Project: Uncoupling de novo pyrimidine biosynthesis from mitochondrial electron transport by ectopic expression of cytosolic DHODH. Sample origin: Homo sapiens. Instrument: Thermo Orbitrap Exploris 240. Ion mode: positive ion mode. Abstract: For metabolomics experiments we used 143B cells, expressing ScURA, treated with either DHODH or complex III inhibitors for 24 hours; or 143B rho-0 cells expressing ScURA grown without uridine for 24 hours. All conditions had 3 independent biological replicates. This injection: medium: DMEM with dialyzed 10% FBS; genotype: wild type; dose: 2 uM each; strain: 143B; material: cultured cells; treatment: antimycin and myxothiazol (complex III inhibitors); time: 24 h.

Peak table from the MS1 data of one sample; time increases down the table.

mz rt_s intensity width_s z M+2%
128.954 1241 5.7e5 8 - -
171.113 1243 8.8e5 10 - -
194.085 1244 3.5e5 16 - -
212.095 1245 1.4e6 7 - -
104.071 1245 6.9e5 29 - -
85.076 1247 3.0e5 4 - -
98.071 1247 1.5e5 4 - -
103.087 1247 1.4e5 4 - -
128.954 1248 5.5e5 6 - -
171.113 1252 8.9e5 10 - -
194.085 1252 3.4e5 15 - -
128.954 1253 5.7e5 8 - -
104.071 1256 6.9e5 9 - -
85.076 1264 8.2e5 4 - -
103.087 1264 3.4e5 4 - -
98.071 1264 2.6e5 4 - -
101.071 1264 1.1e5 4 - -
194.085 1265 3.6e5 17 - -
85.076 1269 4.8e5 4 - -
103.087 1269 2.0e5 4 - -
98.071 1269 1.5e5 4 - -
171.113 1271 9.8e5 18 - -
104.071 1271 7.4e5 15 - -
104.071 1278 7.8e5 7 - -
171.113 1284 1.0e6 13 - -
104.071 1288 8.2e5 11 - -
194.085 1294 3.7e5 10 - -
171.113 1298 1.1e6 4 - -
130.159 1303 2.0e5 107 - -
171.113 1305 1.1e6 7 - -
85.076 1307 6.2e5 4 - -
103.087 1307 2.2e5 4 - -
98.071 1307 1.3e5 4 - -
171.113 1311 1.2e6 10 - -
104.071 1311 9.0e5 26 - -
234.077 1311 5.6e5 237 - -
194.085 1311 4.0e5 13 - -
128.954 1315 4.8e5 43 - -
194.085 1315 4.0e5 26 - -
85.076 1315 3.7e5 4 - -
103.087 1315 1.6e5 4 - -
98.071 1315 1.6e5 4 - -
114.091 1316 1.1e5 323 - -
85.076 1318 3.9e5 4 - -
103.087 1318 1.9e5 4 - -
98.071 1318 1.9e5 4 - -
171.113 1333 1.2e6 18 - -
171.113 1337 1.2e6 9 - -
171.149 1340 5.1e5 62 - -
194.085 1341 4.1e5 9 - -
104.071 1347 1.0e6 42 - -
85.076 1349 3.9e5 4 - -
103.087 1349 1.6e5 4 - -
98.071 1349 1.1e5 4 - -
171.113 1353 1.2e6 8 - -
128.954 1357 4.3e5 16 - -
234.077 1358 6.3e5 44 - -
194.085 1360 4.1e5 10 - -
104.071 1364 1.0e6 7 - -
234.077 1366 6.6e5 7 - -
128.953 1373 4.1e5 4 - -
104.071 1376 1.0e6 9 - -
